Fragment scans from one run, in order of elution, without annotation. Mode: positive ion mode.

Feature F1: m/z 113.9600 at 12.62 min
Peak m/z,Height (%)
71.0294,100
72.9375,18
91.0009,18
90.0008,17
80.0346,17
99.0060,9
90.9478,8
55.9349,6
62.0244,5
96.0810,5
71.9296,5
100.0059,4
100.0244,3
69.0701,2
71.9407,1
113.9639,1
72.0813,1
79.0546,1
108.9586,1
81.9958,1

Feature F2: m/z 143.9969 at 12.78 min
Peak m/z,Height (%)
79.0181,100
121.9663,49
88.0233,48
84.9599,32
70.0129,19
122.0193,11
56.9653,10
85.0398,10
116.9720,8
102.9703,7
62.9295,6
103.9556,5
81.0145,4
59.0609,3
117.9797,3
120.9809,2
80.0159,2
97.0284,2
91.0280,2
90.0197,2
61.0078,1
114.9563,1

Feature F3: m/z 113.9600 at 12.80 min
Peak m/z,Height (%)
71.0295,100
72.9375,20
91.0010,20
80.0346,18
90.0008,14
99.0062,9
90.9478,9
100.0060,6
71.9294,5
62.0243,5
55.9350,5
96.0807,4
100.0245,4
72.0812,3
113.9637,3
79.0546,3
81.9958,3
91.9994,1
59.0609,1
73.0764,1
108.9582,1
69.0702,1

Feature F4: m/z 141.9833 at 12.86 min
Peak m/z,Height (%)
79.0181,100
88.0232,51
70.0129,17
118.9675,9
113.9637,8
56.9653,6
131.9743,4
72.9374,3
97.0283,2
116.9721,2
90.9476,2
56.9427,1
61.0077,1
100.9570,1

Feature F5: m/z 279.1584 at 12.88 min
Peak m/z,Height (%)
149.0236,100
57.0704,15
219.0569,15
80.9481,9
214.9232,8
213.9233,7
192.9111,3
150.0272,3
210.9218,3
215.9218,3
255.8798,2
201.0461,2
98.0552,2
55.9352,1

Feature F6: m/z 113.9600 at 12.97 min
Peak m/z,Height (%)
71.0294,100
72.9375,25
80.0346,22
91.0009,21
90.0008,17
99.0061,15
90.9477,9
100.0061,7
62.0242,5
71.9296,5
96.0809,4
55.9349,4
100.0243,4
79.0544,3
69.0702,2
72.0811,2
113.9639,2
81.9960,2
71.9405,1
73.0763,1
108.9583,1
59.0610,1

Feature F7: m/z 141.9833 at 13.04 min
Peak m/z,Height (%)
79.0181,100
88.0233,52
70.0129,19
113.9638,13
118.9675,10
56.9653,7
131.9744,5
72.9374,4
116.9721,3
90.9477,2
97.0284,2
56.9426,2
61.0076,2
84.9598,1
139.9881,1
59.9307,1
85.0180,1
99.0917,1
141.9839,1

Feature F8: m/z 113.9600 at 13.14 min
Peak m/z,Height (%)
71.0295,100
91.0009,25
72.9375,23
90.0008,20
80.0346,16
90.9477,12
99.0062,10
100.0059,10
71.9296,7
62.0242,5
55.9349,4
96.0807,4
100.0245,3
79.0545,3
113.9635,3
59.0609,2
81.9960,2
72.0812,2
108.9586,1
69.0702,1
67.0295,1
97.0646,1

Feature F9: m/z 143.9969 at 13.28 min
Peak m/z,Height (%)
79.0181,100
121.9663,63
88.0233,45
84.9598,33
70.0129,18
85.0398,14
122.0193,12
116.9720,12
56.9653,10
62.9295,8
102.9703,8
103.9557,6
59.0609,4
117.9800,4
81.0144,4
120.9812,2
80.0163,2
97.0285,2
120.9650,2
91.0277,2
90.0197,1
60.0450,1

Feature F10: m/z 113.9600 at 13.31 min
Peak m/z,Height (%)
71.0295,100
72.9375,22
91.0010,19
80.0346,18
90.0008,18
90.9477,9
99.0060,9
100.0058,8
71.9296,7
62.0242,5
55.9349,5
100.0244,4
96.0810,4
81.9960,3
69.0703,2
59.0610,2
91.9997,2
79.0545,2
108.9580,1
72.0812,1
91.0577,1
97.0647,1

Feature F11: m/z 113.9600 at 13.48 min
Peak m/z,Height (%)
71.0294,100
80.0346,21
90.0008,18
72.9374,17
91.0008,17
99.0060,10
90.9477,8
62.0243,6
71.9295,6
100.0061,5
96.0808,4
55.9349,4
100.0244,3
72.0813,2
81.9960,2
91.9996,1
108.9584,1
59.0607,1
79.0546,1
113.9636,1

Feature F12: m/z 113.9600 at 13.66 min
Peak m/z,Height (%)
71.0294,100
90.0008,26
91.0008,25
72.9375,25
80.0346,21
99.0061,13
100.0059,11
90.9478,10
71.9297,8
55.9349,5
100.0243,4
113.9639,4
79.0545,4
62.0242,3
69.0703,3
96.0808,2
81.9962,2
59.0609,2
73.0763,1
91.9997,1
72.0809,1
108.9581,1

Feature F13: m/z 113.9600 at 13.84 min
Peak m/z,Height (%)
71.0295,100
72.9374,27
91.0009,25
90.0007,22
80.0346,21
99.0059,12
100.0059,11
71.9296,9
90.9479,9
55.9348,6
96.0809,4
59.0610,4
113.9636,3
62.0242,2
79.0545,2
100.0245,2
67.0295,2
73.0764,2
72.0810,1
69.0703,1
91.0575,1
81.9956,1

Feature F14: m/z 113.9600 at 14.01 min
Peak m/z,Height (%)
71.0294,100
80.0346,25
72.9374,23
90.0008,22
91.0009,22
99.0061,16
100.0059,10
90.9477,8
71.9296,8
62.0243,5
96.0808,5
100.0243,4
73.0763,4
55.9350,4
79.0545,2
91.0571,2
72.0812,2
108.9587,2
113.9637,1
91.9996,1
67.0295,1
69.0702,1

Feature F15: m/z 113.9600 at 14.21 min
Peak m/z,Height (%)
71.0294,100
91.0009,27
90.0008,26
72.9374,24
80.0346,21
99.0060,16
90.9477,12
71.9297,8
100.0061,8
100.0243,6
55.9350,5
62.0243,5
96.0810,4
69.0703,3
113.9636,2
79.0545,2
59.0610,2
81.9960,2
72.0810,2
71.9407,1
73.0764,1
92.0000,1

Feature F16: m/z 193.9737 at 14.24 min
Peak m/z,Height (%)
135.0441,100
58.0656,32
107.0491,4
148.9772,4
130.9664,2
58.9609,2

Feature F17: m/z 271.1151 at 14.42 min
Peak m/z,Height (%)
271.1150,100
84.9600,11
174.9453,7
261.1611,7
78.0506,7

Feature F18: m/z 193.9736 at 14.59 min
Peak m/z,Height (%)
135.0441,100
58.0656,30
107.0490,3
148.9772,3
130.9668,2
58.9610,2

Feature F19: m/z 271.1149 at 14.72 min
Peak m/z,Height (%)
271.1159,100
248.9019,10
60.0451,10
225.1102,8
135.0032,7
148.0876,6
87.9862,6
180.7874,6
50.9736,5

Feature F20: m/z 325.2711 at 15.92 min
Peak m/z,Height (%)
325.2712,100
261.8946,11
233.8990,7
180.7801,6
139.1118,5
306.9519,5
185.8320,5
302.3118,5
137.9324,5
59.0497,4
57.0331,4

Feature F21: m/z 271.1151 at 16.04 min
Peak m/z,Height (%)
271.1150,100
84.9604,5
102.0920,5
108.8824,4
75.9318,4
58.8890,3

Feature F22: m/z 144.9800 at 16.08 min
Peak m/z,Height (%)
121.9663,100
62.9295,14
103.9556,10
85.0398,8
84.9599,5
116.9720,5
144.9823,4
118.9677,4
81.0145,3
59.0609,2
122.0196,2
90.0195,1
117.9802,1
122.9704,1
120.9653,1

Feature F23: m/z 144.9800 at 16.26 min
Peak m/z,Height (%)
121.9663,100
62.9295,15
103.9556,10
85.0398,7
84.9599,5
116.9721,5
81.0145,4
144.9823,4
118.9674,3
90.0196,2
59.0609,2
122.0192,1
102.9701,1
117.9801,1
122.9708,1
120.9653,1
60.0448,1
80.9397,1
119.9753,1

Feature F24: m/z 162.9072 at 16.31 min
Peak m/z,Height (%)
105.0335,100
121.0164,94
139.9820,86
84.9597,35
139.0266,27
113.9642,22
117.9805,22
52.9477,18

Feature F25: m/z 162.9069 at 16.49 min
Peak m/z,Height (%)
105.0336,100
139.0264,72
139.9818,57
121.0161,38
84.9598,36
116.9658,28
113.9638,21
122.0715,20
114.9556,20
126.8336,17
90.9768,17
149.8985,16
128.9511,14

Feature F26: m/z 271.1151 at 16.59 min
Peak m/z,Height (%)
271.1152,100
225.1120,6
220.8832,6
171.9721,6
104.8516,5
174.0098,5

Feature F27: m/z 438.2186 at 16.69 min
Peak m/z,Height (%)
141.9588,100
159.9693,88
310.1577,53
113.9637,52
90.9478,26
72.9375,21
55.9349,19
113.9759,18
131.9862,17
151.9771,15
131.9750,13
129.9717,12
188.0136,12
266.1699,11
89.0601,9
128.9639,9
142.0079,6
397.1917,6
342.1508,6
127.9924,5
184.0184,5
108.9590,5

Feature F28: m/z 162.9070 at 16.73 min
Peak m/z,Height (%)
105.0335,100
121.0162,71
139.0270,65
84.9599,39
139.9823,37
122.0713,21
117.9794,19
96.1317,15

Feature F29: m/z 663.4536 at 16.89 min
Peak m/z,Height (%)
495.2659,100
439.2029,57
551.3326,43
383.1402,40
327.0776,29
57.0704,13
607.3939,11
496.2682,9
619.0381,7
283.8530,6
619.8557,6
84.0819,5

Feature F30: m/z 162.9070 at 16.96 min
Peak m/z,Height (%)
105.0332,100
139.0270,61
121.0161,52
84.9599,24
139.9823,23
90.9766,22
158.9626,15
94.9875,13
117.9805,13

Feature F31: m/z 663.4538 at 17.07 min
Peak m/z,Height (%)
495.2658,100
439.2052,68
383.1387,52
551.3284,49
327.0784,39
496.2697,30
607.3919,29
57.0704,27
403.6606,8
215.8963,7
504.9873,7
144.9007,6
130.8953,6

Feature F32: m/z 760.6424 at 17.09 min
Peak m/z,Height (%)
184.0734,100
185.0771,12
86.0966,11
125.0000,4
186.0785,3
60.0812,2
87.1000,1

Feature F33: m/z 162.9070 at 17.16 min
Peak m/z,Height (%)
105.0335,100
139.9826,35
121.0165,29
139.0266,28
117.9802,26
122.0718,20
66.0137,14
98.0768,12

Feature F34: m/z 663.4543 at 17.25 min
Peak m/z,Height (%)
495.2642,100
439.2043,59
551.3318,51
383.1402,48
57.0705,36
327.0783,36
607.3896,10
627.8828,6
362.6704,6
110.9417,6
53.0215,5

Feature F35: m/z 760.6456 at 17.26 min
Peak m/z,Height (%)
184.0735,100
185.0771,13
86.0966,10
124.9999,3
186.0783,2
60.0813,2
104.1071,1

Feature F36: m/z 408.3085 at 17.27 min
Peak m/z,Height (%)
81.0187,100
250.1773,60
94.0263,32
221.1748,22
178.1198,17
266.1736,15
184.0731,15
164.1049,11
150.0893,10
136.0735,5
206.1515,5
108.0419,5
57.0704,4
192.1353,4
264.2685,4
71.0858,4
195.1235,3
248.1616,3
251.1816,3
85.1013,3
86.0965,3
95.0345,3

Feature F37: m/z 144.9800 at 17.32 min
Peak m/z,Height (%)
121.9662,100
62.9295,15
103.9556,10
85.0398,7
144.9824,4
116.9720,4
118.9674,2
59.0609,2
84.9598,2
81.0144,1
117.9802,1
119.9755,1

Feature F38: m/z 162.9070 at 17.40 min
Peak m/z,Height (%)
105.0336,100
121.0165,73
139.0264,71
84.9599,27
122.0719,25
118.9671,22
139.9823,22
95.9195,18

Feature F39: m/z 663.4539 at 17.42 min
Peak m/z,Height (%)
495.2666,100
439.2055,72
551.3287,68
327.0787,45
383.1407,43
57.0704,34
496.2678,16
607.3919,11
440.2062,10
560.8187,8
233.1678,8
81.0109,6
63.0750,5

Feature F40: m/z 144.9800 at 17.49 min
Peak m/z,Height (%)
121.9662,100
62.9295,14
103.9556,10
85.0397,6
144.9823,4
116.9721,3
59.0608,2
118.9675,2
84.9598,2
122.9704,1
117.9799,1

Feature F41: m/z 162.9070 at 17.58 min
Peak m/z,Height (%)
105.0338,100
121.0167,84
139.0270,64
90.9768,22
122.0716,17
107.0858,16
79.9072,14

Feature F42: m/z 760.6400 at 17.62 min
Peak m/z,Height (%)
184.0734,100
185.0770,13
86.0965,10
125.0001,4
186.0779,3
60.0812,2
104.1069,1
87.0996,1

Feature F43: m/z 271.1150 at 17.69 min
Peak m/z,Height (%)
271.1151,100
230.1422,5
250.7887,4
133.8235,4
209.1619,4
238.8738,4
225.1095,4
117.8491,4

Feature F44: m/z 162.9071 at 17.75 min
Peak m/z,Height (%)
105.0335,100
121.0162,89
139.0269,39
122.0709,34
90.9765,24
139.9819,18
76.9717,18

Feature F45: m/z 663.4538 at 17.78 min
Peak m/z,Height (%)
495.2660,100
439.2038,53
551.3278,43
383.1407,40
57.0704,16
327.0769,15
607.3879,13
496.2726,10

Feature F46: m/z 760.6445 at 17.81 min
Peak m/z,Height (%)
184.0734,100
185.0770,13
86.0965,10
124.9999,4
186.0782,2
60.0813,2
87.0998,2
104.1071,1

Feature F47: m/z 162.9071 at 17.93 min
Peak m/z,Height (%)
139.0268,100
121.0162,63
105.0340,35
121.0765,21
123.0800,19
90.9769,19
80.9664,16
97.9480,14
72.9497,14

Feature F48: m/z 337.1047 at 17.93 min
Peak m/z,Height (%)
337.1041,100
80.9481,11
90.9766,11
267.7481,9
184.8890,7
133.1204,6
215.1105,6
60.9655,5

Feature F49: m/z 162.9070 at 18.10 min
Peak m/z,Height (%)
121.0166,100
139.0274,70
105.0340,63
122.0717,30
90.9770,29
117.9800,17
60.9173,12

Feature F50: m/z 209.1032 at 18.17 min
Peak m/z,Height (%)
150.0664,100
117.9596,64
84.9598,37
168.0770,24
149.0601,19
135.9702,19
143.9970,10
185.9971,8
102.9700,5
167.9864,5
125.9863,4
150.1029,3
185.9266,2
165.0441,2
191.2363,2
135.1183,2
69.9921,2

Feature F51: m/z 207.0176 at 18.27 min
Peak m/z,Height (%)
115.9641,100
133.9747,37
84.9598,36
165.1135,21
143.9968,16
184.0016,15
165.9910,10
125.9865,9
102.9703,7
124.0871,7
190.0972,6
80.9482,5
166.0976,5
148.0871,5
156.9905,3
116.9719,2
149.0596,2
84.0444,2
59.0610,2
107.0603,2
120.9809,1
142.9750,1

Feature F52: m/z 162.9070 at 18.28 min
Peak m/z,Height (%)
121.0161,100
105.0337,77
139.0270,58
122.0714,23
117.9798,19
90.9766,18

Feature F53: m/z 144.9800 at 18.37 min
Peak m/z,Height (%)
121.9662,100
62.9295,16
103.9556,10
85.0398,5
144.9823,4
116.9720,2
59.0608,2
118.9673,2
122.9701,1

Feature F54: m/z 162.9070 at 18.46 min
Peak m/z,Height (%)
121.0162,100
105.0335,79
139.0268,78
117.9804,23
113.9628,19
155.9737,18
98.0257,16
68.8867,14

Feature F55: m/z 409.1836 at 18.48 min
Peak m/z,Height (%)
172.1156,100
116.0529,88
57.0704,50
204.0876,24
59.9908,15
90.9768,5
55.0549,4
89.0600,4
64.9776,3
403.0605,3
173.1193,3
184.0733,3
148.0247,3
86.0963,2
283.6946,2
55.0857,2
128.1436,2
165.8784,2
118.0681,2

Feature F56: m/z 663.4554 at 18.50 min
Peak m/z,Height (%)
495.2672,100
439.2011,53
551.3303,40
383.1408,31
327.0779,26
607.3960,12
57.0704,11
59.0494,8
626.5363,8
600.8923,7
314.6725,7
107.9659,6
66.0440,6
159.8660,6

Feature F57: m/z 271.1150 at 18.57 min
Peak m/z,Height (%)
271.1153,100
135.0022,5
124.0876,4
90.0458,4
182.0881,4
148.0874,4
110.0890,3

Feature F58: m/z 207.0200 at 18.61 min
Peak m/z,Height (%)
115.9642,100
133.9747,30
84.9598,27
165.1137,21
184.0016,16
143.9973,11
165.9911,10
80.9481,8
166.0975,7
124.0874,6
148.0872,6
156.9916,5
125.9864,3
102.9702,3
149.0601,3
116.9723,2
149.0708,2
190.0977,2
81.0424,2
147.0809,2
142.9749,1
120.9813,1

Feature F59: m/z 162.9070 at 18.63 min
Peak m/z,Height (%)
105.0335,100
139.0267,87
121.0165,77
90.9767,28
128.0236,14
155.0412,13

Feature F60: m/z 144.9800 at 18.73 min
Peak m/z,Height (%)
121.9662,100
62.9295,14
103.9556,10
85.0398,5
144.9823,4
116.9721,2
59.0609,2
118.9675,2
80.9395,1

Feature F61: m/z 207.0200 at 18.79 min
Peak m/z,Height (%)
115.9642,100
133.9749,27
165.1137,26
84.9599,21
184.0022,11
143.9963,10
190.0971,9
124.0870,8
148.0870,8
80.9481,7
165.9912,7
102.9703,6
166.0974,6
125.9862,6
83.0604,3
156.9909,2
73.0650,2
107.0605,2
149.0710,2
97.1319,2
149.0598,2
114.0322,2

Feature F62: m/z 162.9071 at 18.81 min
Peak m/z,Height (%)
139.0269,100
121.0160,91
105.0339,52
90.9769,28
122.0712,20
120.8422,15
121.0763,14
61.9889,11

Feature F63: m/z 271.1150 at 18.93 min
Peak m/z,Height (%)
271.1152,100
225.1091,5
135.0037,5
231.1783,3
53.9675,3
61.9824,3

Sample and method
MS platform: Q-Exactive plus
Run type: blank
Study: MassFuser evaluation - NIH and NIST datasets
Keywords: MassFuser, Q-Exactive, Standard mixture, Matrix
